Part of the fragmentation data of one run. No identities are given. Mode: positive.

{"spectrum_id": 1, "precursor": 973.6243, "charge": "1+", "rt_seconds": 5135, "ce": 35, "peaks": [[955.808,17],[955.119,41],[914.032,24],[912.702,74],[879.111,23],[870.853,24],[867.522,43],[854.742,16],[842.399,100],[841.512,24],[826.463,7],[797.590,6],[783.362,36],[780.480,7],[775.529,62],[624.563,25],[520.564,42],[513.733,21],[381.284,22],[368.298,8]]}

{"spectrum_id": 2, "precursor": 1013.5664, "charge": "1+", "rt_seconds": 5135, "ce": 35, "peaks": [[997.353,49],[996.492,86],[995.240,37],[980.317,43],[972.880,33],[970.188,17],[920.852,37],[908.933,25],[852.966,14],[822.459,19],[819.775,12],[812.893,100],[788.766,23],[685.810,32],[684.285,20],[498.859,37],[443.518,58],[433.222,9]]}

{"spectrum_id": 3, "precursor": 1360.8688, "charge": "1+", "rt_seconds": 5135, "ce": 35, "peaks": [[1296.954,56],[1224.055,53],[949.775,100],[906.257,32],[400.206,69]]}

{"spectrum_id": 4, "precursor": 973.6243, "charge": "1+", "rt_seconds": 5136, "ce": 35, "peaks": [[956.930,22],[951.199,100],[934.410,56],[877.598,16],[856.861,59],[852.091,41],[619.343,23],[603.528,35],[544.386,10],[521.329,42],[443.889,12]]}

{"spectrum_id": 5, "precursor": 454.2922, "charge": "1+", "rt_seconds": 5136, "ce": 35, "peaks": [[437.242,18],[436.209,100],[393.213,4],[314.386,7],[313.324,39]]}

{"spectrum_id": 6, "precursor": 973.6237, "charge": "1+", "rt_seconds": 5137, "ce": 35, "peaks": [[969.037,20],[943.083,60],[937.552,100],[914.570,43],[913.035,53],[903.722,11],[896.463,21],[892.568,49],[858.421,44],[852.594,34],[736.638,74],[691.354,54],[646.677,48],[586.272,35],[573.223,71],[469.264,27],[291.281,39]]}

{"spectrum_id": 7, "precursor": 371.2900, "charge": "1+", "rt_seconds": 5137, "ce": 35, "peaks": [[354.260,75],[353.307,100],[326.132,3],[325.064,2],[147.004,12],[130.009,36],[128.984,28]]}

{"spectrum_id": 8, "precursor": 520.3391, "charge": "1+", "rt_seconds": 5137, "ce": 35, "peaks": [[504.446,100],[503.398,30],[502.440,9],[407.349,2],[259.073,2],[186.047,10],[185.135,20],[184.045,54]]}

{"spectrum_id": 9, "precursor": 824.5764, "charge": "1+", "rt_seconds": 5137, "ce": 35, "peaks": [[806.643,79],[788.780,11],[780.773,36],[711.382,20],[709.096,50],[692.708,63],[685.894,46],[668.701,25],[641.589,19],[612.462,48],[586.364,100],[585.502,15],[555.266,69],[478.087,77],[391.822,64],[277.181,20]]}

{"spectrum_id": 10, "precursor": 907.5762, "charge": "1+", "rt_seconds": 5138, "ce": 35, "peaks": [[889.200,3],[454.294,100],[436.279,24],[393.087,3],[313.254,13]]}

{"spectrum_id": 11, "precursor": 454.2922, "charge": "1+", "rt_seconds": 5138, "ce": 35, "peaks": [[438.235,100],[437.393,78],[395.261,6],[314.366,31],[313.340,13]]}

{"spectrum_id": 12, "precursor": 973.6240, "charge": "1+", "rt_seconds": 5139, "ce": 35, "peaks": [[956.318,52],[932.493,19],[783.471,100],[548.305,60]]}

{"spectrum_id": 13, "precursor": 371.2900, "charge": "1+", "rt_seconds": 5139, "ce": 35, "peaks": [[354.171,100],[353.245,72],[325.196,4],[225.182,5],[146.898,12],[129.975,39],[129.024,27]]}

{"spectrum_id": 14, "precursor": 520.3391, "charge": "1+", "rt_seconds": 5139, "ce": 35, "peaks": [[504.385,100],[185.995,15],[185.027,22],[184.005,57]]}

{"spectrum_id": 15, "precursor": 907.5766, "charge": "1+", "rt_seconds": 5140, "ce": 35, "peaks": [[454.259,100],[436.309,18],[313.372,13]]}

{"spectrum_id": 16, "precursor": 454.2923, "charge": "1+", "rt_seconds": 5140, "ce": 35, "peaks": [[438.181,100],[437.230,53],[436.361,10],[394.987,5],[315.256,30],[314.357,34],[313.334,14],[283.700,3]]}

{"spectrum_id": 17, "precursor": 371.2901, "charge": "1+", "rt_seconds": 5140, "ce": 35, "peaks": [[354.131,100],[353.275,72],[325.044,4],[242.218,2],[225.094,3],[207.172,3],[146.985,13],[129.946,36],[128.950,26]]}

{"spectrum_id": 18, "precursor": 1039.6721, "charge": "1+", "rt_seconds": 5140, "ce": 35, "peaks": [[1021.688,23],[1020.670,12],[926.519,7],[925.283,3],[908.684,9],[907.596,3],[889.596,4],[811.532,9],[810.680,6],[795.708,6],[777.277,4],[703.278,16],[697.476,3],[686.525,25],[685.427,27],[675.155,4],[667.575,7],[644.360,4],[623.275,3],[562.381,3],[555.538,4],[534.363,8],[520.424,100],[508.193,5],[502.502,30],[449.188,4],[328.269,3],[308.112,4]]}

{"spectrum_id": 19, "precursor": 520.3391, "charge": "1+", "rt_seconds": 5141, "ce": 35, "peaks": [[504.530,100],[503.521,13],[502.262,7],[186.013,13],[185.000,19],[184.014,56]]}

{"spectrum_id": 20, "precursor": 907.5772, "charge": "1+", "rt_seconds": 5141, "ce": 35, "peaks": [[889.361,4],[454.250,100],[436.230,22]]}

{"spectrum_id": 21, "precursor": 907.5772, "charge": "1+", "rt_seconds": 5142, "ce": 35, "peaks": [[890.712,2],[834.582,3],[455.330,55],[454.216,100],[437.234,10],[436.214,18],[314.362,4],[313.324,23]]}

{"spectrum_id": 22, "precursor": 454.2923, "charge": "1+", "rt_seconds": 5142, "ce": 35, "peaks": [[438.211,100],[437.243,75],[436.495,10],[395.145,3],[394.196,4],[314.330,36],[313.343,16]]}

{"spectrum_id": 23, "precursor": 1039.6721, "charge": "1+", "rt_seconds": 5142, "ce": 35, "peaks": [[1021.767,28],[1020.884,26],[1003.487,4],[1002.635,4],[973.045,6],[926.630,10],[925.508,7],[923.752,4],[922.482,4],[908.580,24],[907.651,17],[890.350,7],[889.299,8],[862.566,4],[826.879,7],[810.445,4],[795.369,7],[777.322,5],[703.474,10],[686.552,30],[685.420,45],[680.389,4],[679.338,9],[649.837,5],[554.778,4],[534.443,9],[520.373,100],[502.514,47]]}

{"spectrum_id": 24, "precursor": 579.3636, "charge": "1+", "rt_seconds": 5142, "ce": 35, "peaks": [[561.374,2],[398.305,100],[370.242,8],[268.305,3]]}

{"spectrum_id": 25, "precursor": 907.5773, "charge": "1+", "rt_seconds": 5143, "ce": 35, "peaks": [[891.409,5],[890.522,2],[832.436,2],[820.489,3],[455.189,42],[454.211,100],[437.016,15],[435.799,6],[394.309,3],[393.438,7],[314.293,5],[313.390,20]]}

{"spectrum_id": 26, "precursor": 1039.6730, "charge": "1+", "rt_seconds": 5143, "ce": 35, "peaks": [[1021.639,46],[1020.470,8],[1010.632,2],[926.640,5],[925.721,6],[908.355,13],[907.066,4],[890.438,3],[879.750,5],[821.213,2],[810.746,3],[795.551,4],[776.576,3],[703.191,5],[686.565,15],[685.519,24],[668.661,3],[644.054,3],[537.357,3],[534.334,3],[520.408,100],[502.458,27],[467.013,4]]}

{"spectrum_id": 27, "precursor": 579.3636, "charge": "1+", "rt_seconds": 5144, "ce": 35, "peaks": [[561.167,4],[398.294,100],[370.113,9]]}

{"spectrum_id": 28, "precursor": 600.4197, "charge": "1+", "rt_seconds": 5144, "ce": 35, "peaks": [[582.291,65],[568.140,5],[550.621,5],[530.747,3],[507.831,5],[484.476,2],[469.129,77],[438.330,2],[430.321,3],[429.264,3],[426.268,42],[413.183,9],[412.182,63],[398.360,2],[384.354,3],[356.203,38],[338.083,2],[328.139,5],[264.109,3],[263.118,11],[262.042,14],[245.203,100],[226.119,4],[221.056,5],[202.762,2]]}

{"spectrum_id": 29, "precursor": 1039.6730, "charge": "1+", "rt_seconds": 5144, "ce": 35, "peaks": [[1022.741,28],[1021.587,13],[981.321,5],[926.439,4],[925.790,3],[924.700,5],[909.598,5],[908.645,5],[907.913,4],[890.600,3],[793.479,4],[778.623,4],[704.443,4],[703.437,19],[698.239,3],[694.347,4],[687.523,7],[686.410,21],[685.433,14],[669.567,3],[668.561,5],[605.228,3],[535.521,3],[534.439,5],[521.356,45],[520.329,100],[503.523,14],[502.401,22]]}

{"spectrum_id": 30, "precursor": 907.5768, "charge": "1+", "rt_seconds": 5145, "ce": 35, "peaks": [[891.291,7],[890.299,6],[843.123,3],[748.766,3],[690.130,3],[598.284,5],[455.289,69],[454.242,100],[437.388,9],[436.148,9],[393.097,8],[314.361,7]]}

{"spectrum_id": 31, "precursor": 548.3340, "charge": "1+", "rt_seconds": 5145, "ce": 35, "peaks": [[530.262,100],[337.295,52],[212.054,5]]}

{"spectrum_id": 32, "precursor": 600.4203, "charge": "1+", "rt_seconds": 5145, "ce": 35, "peaks": [[582.389,68],[573.980,3],[563.521,3],[556.514,3],[469.281,91],[443.451,7],[427.434,9],[426.161,9],[413.277,5],[412.135,22],[393.076,4],[358.182,3],[356.243,33],[328.199,9],[311.032,5],[297.245,2],[264.070,5],[263.063,5],[262.011,6],[245.188,100],[194.209,3]]}

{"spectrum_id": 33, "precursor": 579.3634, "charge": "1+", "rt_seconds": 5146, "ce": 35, "peaks": [[398.230,100],[380.304,2],[370.222,9]]}

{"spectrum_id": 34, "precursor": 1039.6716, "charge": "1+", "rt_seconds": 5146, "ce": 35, "peaks": [[1022.701,14],[1021.580,20],[1004.564,4],[981.048,4],[926.655,4],[908.681,7],[891.475,3],[890.386,3],[889.378,2],[881.665,3],[811.693,3],[777.553,3],[704.427,4],[703.414,10],[687.376,4],[686.486,11],[685.547,9],[644.266,3],[534.447,5],[521.455,27],[520.366,100],[503.501,15],[502.444,36]]}

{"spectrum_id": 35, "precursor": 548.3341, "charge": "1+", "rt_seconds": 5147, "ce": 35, "peaks": [[530.333,100],[337.380,57],[211.989,6]]}

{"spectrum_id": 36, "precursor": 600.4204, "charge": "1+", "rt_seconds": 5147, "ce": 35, "peaks": [[583.136,4],[582.244,99],[580.920,5],[531.546,3],[469.258,91],[466.389,2],[460.406,5],[438.319,4],[427.327,15],[426.223,18],[415.037,3],[413.407,14],[412.281,34],[408.127,4],[406.179,3],[356.275,69],[328.171,6],[313.279,7],[310.939,2],[264.302,4],[263.131,9],[262.065,7],[245.151,100],[219.109,3]]}

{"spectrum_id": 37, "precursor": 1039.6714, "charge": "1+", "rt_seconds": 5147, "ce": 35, "peaks": [[1022.534,12],[1021.543,22],[1003.632,3],[981.411,4],[980.539,4],[968.937,2],[926.738,6],[908.829,7],[907.945,3],[890.932,3],[811.681,3],[795.442,2],[793.410,2],[704.421,8],[703.394,10],[687.488,5],[686.478,18],[685.367,12],[680.362,2],[644.162,2],[554.345,2],[534.226,7],[521.355,26],[520.360,100],[503.445,10],[502.413,30],[441.432,2]]}

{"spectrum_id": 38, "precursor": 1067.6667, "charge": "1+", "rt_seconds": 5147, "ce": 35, "peaks": [[1049.793,40],[1041.402,11],[1036.870,8],[1031.527,43],[1023.439,23],[1001.520,100],[990.182,19],[967.118,11],[948.587,16],[947.662,11],[907.674,51],[880.560,33],[879.552,51],[764.123,36],[733.735,24],[520.600,60],[341.655,41],[302.356,29]]}

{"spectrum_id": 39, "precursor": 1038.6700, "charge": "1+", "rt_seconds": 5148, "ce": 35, "peaks": [[1020.573,100],[1010.699,8],[1002.599,7],[975.898,3],[925.417,12],[907.682,34],[889.498,10],[812.719,5],[810.716,12],[794.419,8],[776.475,7],[697.373,4],[695.601,5],[685.393,99],[679.718,4],[677.428,3],[667.553,13],[580.286,7],[568.194,3],[562.438,5],[554.307,10],[536.393,3],[508.172,5],[490.992,3],[467.250,3],[449.242,6],[441.355,16],[395.151,5]]}

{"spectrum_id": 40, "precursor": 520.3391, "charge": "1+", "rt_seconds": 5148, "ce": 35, "peaks": [[502.451,100],[184.020,80]]}

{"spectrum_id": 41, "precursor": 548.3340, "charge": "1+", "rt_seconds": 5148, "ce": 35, "peaks": [[530.299,100],[337.374,50],[211.989,5]]}

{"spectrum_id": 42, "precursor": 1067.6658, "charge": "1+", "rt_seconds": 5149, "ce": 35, "peaks": [[1049.198,100],[1040.258,40],[1038.260,21],[1030.564,10],[1003.853,62],[713.643,29],[557.698,55]]}

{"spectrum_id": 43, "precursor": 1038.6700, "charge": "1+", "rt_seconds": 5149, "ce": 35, "peaks": [[1020.625,90],[1010.815,4],[1002.589,13],[962.368,4],[925.583,20],[907.532,36],[889.571,8],[879.464,10],[871.395,3],[826.477,4],[810.662,13],[794.607,5],[792.512,4],[776.390,10],[713.519,3],[697.647,4],[693.635,3],[685.473,100],[679.338,5],[667.651,5],[649.264,3],[598.311,7],[580.229,12],[554.304,9],[508.237,3],[466.986,5],[441.266,6],[354.306,5]]}

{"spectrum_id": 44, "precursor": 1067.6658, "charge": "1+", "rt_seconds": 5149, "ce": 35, "peaks": [[1050.983,88],[897.813,36],[886.038,46],[885.189,97],[838.741,56],[691.821,95],[592.969,72],[550.319,23],[540.400,99],[520.793,53],[482.098,35],[393.980,100]]}

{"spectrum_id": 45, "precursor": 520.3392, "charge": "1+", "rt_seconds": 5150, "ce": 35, "peaks": [[502.518,100],[184.059,74]]}

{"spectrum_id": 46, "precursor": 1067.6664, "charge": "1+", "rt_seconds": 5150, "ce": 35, "peaks": [[1048.613,20],[1039.722,89],[1028.579,93],[1013.386,43],[1003.699,78],[989.010,60],[978.545,14],[944.647,100],[884.890,57],[850.446,69],[771.961,18],[752.148,53],[699.611,26],[636.631,29],[587.584,26],[491.221,11],[486.207,24],[466.868,33],[355.226,25]]}

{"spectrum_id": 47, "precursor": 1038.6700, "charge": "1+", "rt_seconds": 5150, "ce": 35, "peaks": [[1020.571,100],[1010.547,8],[1002.626,7],[926.021,5],[925.419,9],[907.523,28],[889.381,14],[879.468,8],[810.508,14],[794.439,3],[790.259,3],[776.380,3],[767.618,3],[730.484,3],[697.172,3],[695.273,2],[685.515,100],[679.399,9],[667.419,7],[661.332,5],[649.431,4],[598.349,9],[580.334,14],[554.435,6],[536.374,3],[509.146,5],[467.006,5],[423.089,3]]}

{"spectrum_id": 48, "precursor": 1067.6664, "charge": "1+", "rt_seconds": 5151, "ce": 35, "peaks": [[1050.266,20],[1000.900,22],[977.217,10],[914.079,33],[871.447,53],[824.442,5],[782.003,100],[610.237,9],[299.203,13]]}

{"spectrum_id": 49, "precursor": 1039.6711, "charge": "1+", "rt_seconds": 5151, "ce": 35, "peaks": [[1023.664,18],[1022.646,24],[1014.001,12],[1005.843,9],[998.680,3],[982.193,5],[910.903,3],[827.539,4],[795.513,5],[792.626,7],[767.190,3],[731.579,3],[705.432,18],[704.544,19],[687.251,5],[686.625,9],[679.822,7],[667.498,4],[535.476,7],[534.793,4],[522.284,32],[521.361,100],[520.332,64],[510.753,5],[504.410,6],[503.525,16],[502.440,43],[468.156,4]]}

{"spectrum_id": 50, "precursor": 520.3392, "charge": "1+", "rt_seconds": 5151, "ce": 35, "peaks": [[502.490,100],[183.966,81]]}

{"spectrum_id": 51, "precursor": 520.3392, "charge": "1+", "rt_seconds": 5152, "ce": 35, "peaks": [[503.511,41],[502.471,100],[185.126,5],[184.050,74]]}

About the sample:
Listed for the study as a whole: food metagenome, blank sample
Mass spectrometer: LTQ-FT (Thermo Fisher Scientific)
Run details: organism: food metagenome; food: Natto
Dataset: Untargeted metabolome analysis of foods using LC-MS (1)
